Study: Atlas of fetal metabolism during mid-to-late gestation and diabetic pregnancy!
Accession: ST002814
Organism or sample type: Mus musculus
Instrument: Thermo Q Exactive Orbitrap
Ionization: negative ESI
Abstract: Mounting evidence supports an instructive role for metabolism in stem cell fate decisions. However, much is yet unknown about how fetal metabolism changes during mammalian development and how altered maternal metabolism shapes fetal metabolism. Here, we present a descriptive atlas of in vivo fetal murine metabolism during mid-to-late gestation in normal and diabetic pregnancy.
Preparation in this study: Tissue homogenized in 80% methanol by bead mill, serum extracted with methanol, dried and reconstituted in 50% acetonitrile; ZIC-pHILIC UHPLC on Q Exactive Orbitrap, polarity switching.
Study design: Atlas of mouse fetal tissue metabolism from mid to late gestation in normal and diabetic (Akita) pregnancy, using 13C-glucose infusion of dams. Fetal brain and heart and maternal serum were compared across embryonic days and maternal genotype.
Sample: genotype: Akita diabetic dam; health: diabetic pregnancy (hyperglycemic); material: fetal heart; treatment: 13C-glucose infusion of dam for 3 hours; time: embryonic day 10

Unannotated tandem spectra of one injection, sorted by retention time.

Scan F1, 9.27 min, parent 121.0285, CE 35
121.0285[1.000]
93.0333[0.071]
79.9562[0.021]
108.0217[0.016]
54.0327[0.014]

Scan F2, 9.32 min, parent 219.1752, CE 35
219.1754[1.000]
219.0909[0.013]
219.1317[0.011]
219.2095[0.008]
219.2722[0.008]
219.2495[0.006]

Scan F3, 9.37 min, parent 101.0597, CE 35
59.0126[1.000]
57.0334[0.299]
59.0489[0.068]

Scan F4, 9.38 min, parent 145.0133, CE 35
56.9946[1.000]
101.0597[0.447]
101.0233[0.298]
83.0493[0.148]
62.9218[0.142]
77.0215[0.126]
74.9633[0.124]
73.9515[0.112]
88.1158[0.108]
62.9837[0.094]

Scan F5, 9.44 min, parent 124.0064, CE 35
124.0064[1.000]
79.9561[0.383]
56.9944[0.038]

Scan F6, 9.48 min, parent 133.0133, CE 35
115.0027[1.000]
71.0126[0.387]
133.0133[0.361]
72.9919[0.086]
89.0232[0.064]

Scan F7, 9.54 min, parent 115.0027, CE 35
71.0127[1.000]
115.0030[0.140]
71.0492[0.056]
68.9945[0.041]

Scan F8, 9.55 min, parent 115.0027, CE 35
73.0283[1.000]
60.9919[0.836]
74.9926[0.311]
72.9685[0.258]
99.9237[0.070]
75.1024[0.063]
58.0058[0.061]
59.0129[0.061]

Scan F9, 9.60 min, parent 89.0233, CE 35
74.9897[1.000]
59.0127[0.210]
72.9919[0.142]
64.0915[0.107]
63.9598[0.106]
56.0818[0.103]

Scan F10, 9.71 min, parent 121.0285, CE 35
121.0286[1.000]
93.0334[0.072]
94.9919[0.062]

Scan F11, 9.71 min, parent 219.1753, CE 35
219.1753[1.000]
78.9577[0.007]
200.9026[0.007]

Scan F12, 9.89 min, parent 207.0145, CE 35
135.0289[1.000]
75.0076[0.334]
89.0233[0.082]

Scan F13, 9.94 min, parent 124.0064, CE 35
124.0064[1.000]
79.9561[0.416]
120.2357[0.063]
91.2426[0.056]
91.3922[0.050]
81.2761[0.047]
96.7873[0.045]
98.5574[0.043]
55.6165[0.039]
61.6769[0.039]
62.5072[0.036]
61.4655[0.036]

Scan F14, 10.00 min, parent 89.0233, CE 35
89.0233[1.000]
60.9918[0.061]
71.0126[0.037]
87.0076[0.028]
72.9920[0.022]
81.0550[0.019]

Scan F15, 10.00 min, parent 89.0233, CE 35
74.9896[1.000]
59.0125[0.271]
55.4975[0.099]
55.5690[0.091]
55.6523[0.086]
53.4634[0.085]
50.4211[0.084]
50.9379[0.083]

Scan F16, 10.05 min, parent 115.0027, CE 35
71.0126[1.000]
68.9946[0.085]
71.0492[0.078]
115.0028[0.058]

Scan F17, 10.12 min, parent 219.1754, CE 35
219.1753[1.000]
78.9577[0.008]
200.9017[0.007]

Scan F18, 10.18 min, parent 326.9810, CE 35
199.0373[1.000]
263.0093[0.671]
244.9987[0.503]
80.9734[0.183]
62.9630[0.083]
181.0265[0.053]

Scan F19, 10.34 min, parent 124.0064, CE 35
124.0065[1.000]
79.9562[0.309]
104.8831[0.129]
50.9892[0.110]

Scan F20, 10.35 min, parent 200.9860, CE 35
200.9859[1.000]
110.9689[0.241]
93.0334[0.213]
88.9869[0.122]
137.0235[0.100]
156.9957[0.091]
113.0599[0.021]
139.0388[0.019]
79.9562[0.017]
78.9577[0.015]
60.9919[0.015]
156.0768[0.015]

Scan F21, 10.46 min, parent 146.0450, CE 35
102.0550[1.000]
146.0450[0.552]
128.0338[0.367]
134.0902[0.124]

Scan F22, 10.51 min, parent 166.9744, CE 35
78.9579[1.000]
68.9945[0.108]

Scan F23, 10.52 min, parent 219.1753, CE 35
219.1754[1.000]
96.9589[0.044]
98.9546[0.030]
98.9630[0.006]

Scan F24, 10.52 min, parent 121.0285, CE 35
121.0285[1.000]
94.9918[0.109]
93.0334[0.108]

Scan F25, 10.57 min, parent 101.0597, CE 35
59.0126[1.000]
57.0334[0.903]
59.0489[0.222]
59.0238[0.140]

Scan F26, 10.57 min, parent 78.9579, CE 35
78.9579[1.000]
78.9179[0.006]

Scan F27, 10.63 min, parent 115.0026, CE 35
71.0127[1.000]
71.0489[0.086]
115.0028[0.073]
68.9946[0.068]

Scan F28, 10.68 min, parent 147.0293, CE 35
147.0291[1.000]
87.0076[0.872]
129.0181[0.663]
85.0282[0.489]
109.0283[0.430]
71.0127[0.416]
92.1009[0.381]
59.9520[0.380]

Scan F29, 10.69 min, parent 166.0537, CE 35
166.0536[1.000]
79.9561[0.342]
80.9640[0.027]
122.0318[0.015]

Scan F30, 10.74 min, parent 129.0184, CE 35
85.0283[1.000]
58.9926[0.213]
68.9945[0.191]
129.0180[0.066]

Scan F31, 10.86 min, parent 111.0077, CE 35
111.0077[1.000]
67.0179[0.255]
68.0128[0.130]
105.0416[0.107]
76.0597[0.104]
80.9643[0.100]
79.0230[0.089]

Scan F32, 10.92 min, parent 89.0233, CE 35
74.9895[1.000]
59.0126[0.261]
75.9609[0.205]
50.5454[0.114]
80.3466[0.112]
58.3912[0.107]
56.3154[0.102]

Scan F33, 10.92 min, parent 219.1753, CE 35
219.1753[1.000]
96.9590[0.022]
98.9547[0.018]
113.0599[0.013]
201.0403[0.009]
78.9579[0.007]

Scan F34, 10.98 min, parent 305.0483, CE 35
143.0451[1.000]
166.0542[0.671]
132.0855[0.510]
131.0820[0.426]
128.0346[0.400]
154.9478[0.248]
170.1252[0.208]
157.8473[0.176]

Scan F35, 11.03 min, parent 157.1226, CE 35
157.1227[1.000]
90.9702[0.961]
69.0334[0.227]
74.9926[0.077]
113.0598[0.070]
78.9576[0.069]
113.0236[0.048]

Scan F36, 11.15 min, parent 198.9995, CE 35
128.9958[1.000]
68.9945[0.241]
58.9926[0.222]
146.9866[0.154]
78.9578[0.093]
176.9415[0.057]

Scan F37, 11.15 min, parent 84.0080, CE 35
68.3808[1.000]
58.6066[0.957]
67.0262[0.946]
51.5167[0.818]

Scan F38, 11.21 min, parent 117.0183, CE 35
73.0283[1.000]
117.0183[0.248]
60.9919[0.156]
99.0077[0.079]
74.9926[0.058]
72.9684[0.055]

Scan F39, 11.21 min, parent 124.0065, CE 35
124.0063[1.000]
79.9561[0.362]
53.8308[0.094]

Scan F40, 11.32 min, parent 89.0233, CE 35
89.0233[1.000]
60.9919[0.049]
71.0128[0.032]
73.0104[0.029]
87.0077[0.028]

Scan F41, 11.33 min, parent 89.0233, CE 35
74.9896[1.000]
59.0125[0.264]
75.9609[0.165]
76.1031[0.107]

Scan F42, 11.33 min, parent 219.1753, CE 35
219.1753[1.000]
78.9577[0.011]

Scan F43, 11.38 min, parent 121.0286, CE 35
121.0285[1.000]
94.9918[0.208]
93.0334[0.067]

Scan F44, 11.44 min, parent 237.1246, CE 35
237.1246[1.000]
166.0538[0.337]
193.1342[0.191]
78.9578[0.187]
218.9121[0.150]
200.9002[0.069]
61.9872[0.061]
160.1008[0.030]

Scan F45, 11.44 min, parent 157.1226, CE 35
90.9702[1.000]
157.1225[0.832]
74.9924[0.096]
78.9576[0.048]
113.0598[0.043]

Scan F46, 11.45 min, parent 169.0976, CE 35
169.0975[1.000]
125.0959[0.116]
71.0126[0.086]

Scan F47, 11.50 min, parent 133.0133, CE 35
115.0027[1.000]
90.9702[0.856]
71.0126[0.472]
133.0127[0.381]
72.9919[0.099]
89.0233[0.085]

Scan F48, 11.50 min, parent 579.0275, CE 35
158.9246[1.000]
78.9579[0.982]
111.0189[0.678]
96.9684[0.370]
272.9569[0.341]
384.9850[0.253]
323.0293[0.239]
402.9953[0.236]
254.9919[0.132]
305.0178[0.127]
192.9901[0.091]
211.0012[0.062]
290.9674[0.060]
176.9358[0.050]
94.0130[0.042]

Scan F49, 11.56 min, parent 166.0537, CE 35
166.0536[1.000]
79.9562[0.349]
80.9641[0.026]

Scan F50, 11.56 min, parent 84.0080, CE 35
82.5033[1.000]
69.3248[0.884]
72.3433[0.787]

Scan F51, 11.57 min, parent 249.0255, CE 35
133.0133[1.000]
115.0027[0.373]
71.0126[0.071]
137.0235[0.041]

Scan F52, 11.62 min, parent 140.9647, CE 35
74.9926[1.000]

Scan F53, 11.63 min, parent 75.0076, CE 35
75.0075[1.000]
72.9919[0.069]
63.9385[0.020]
70.9384[0.018]
63.8596[0.018]

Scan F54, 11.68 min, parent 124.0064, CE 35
124.0065[1.000]
79.9564[0.221]

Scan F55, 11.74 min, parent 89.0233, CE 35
89.0233[1.000]
73.0103[0.045]
60.9918[0.041]
56.9970[0.020]
52.9703[0.017]

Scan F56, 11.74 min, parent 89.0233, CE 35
74.9896[1.000]
59.0125[0.304]
82.0998[0.107]
73.0115[0.102]

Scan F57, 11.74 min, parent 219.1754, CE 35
219.1753[1.000]
78.9579[0.008]

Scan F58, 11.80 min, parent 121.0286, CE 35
121.0284[1.000]
94.9917[0.199]
93.0332[0.095]

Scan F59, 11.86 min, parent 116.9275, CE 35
116.9275[1.000]
99.9246[0.167]
60.9919[0.160]
73.0283[0.085]
74.9926[0.083]
72.9686[0.066]
99.0074[0.011]
55.9598[0.009]
90.9706[0.009]

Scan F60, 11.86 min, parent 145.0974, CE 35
145.0974[1.000]
56.9946[0.083]
100.9844[0.014]
101.0595[0.014]
83.0490[0.013]
60.9918[0.008]
99.0917[0.008]
101.0230[0.007]
107.8971[0.005]

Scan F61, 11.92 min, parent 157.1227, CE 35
157.1227[1.000]
90.9702[0.874]
74.9928[0.072]
78.9577[0.053]
113.0596[0.052]

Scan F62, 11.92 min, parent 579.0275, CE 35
158.9246[1.000]
78.9580[0.974]
111.0192[0.726]
96.9683[0.412]
272.9568[0.363]
402.9937[0.351]
323.0281[0.204]
305.0186[0.190]
254.9914[0.184]
384.9827[0.175]
310.2516[0.115]
543.4949[0.107]
145.0980[0.105]
272.9858[0.104]
299.9178[0.087]
152.8045[0.085]

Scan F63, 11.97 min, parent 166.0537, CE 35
166.0536[1.000]
79.9562[0.348]
80.9641[0.026]
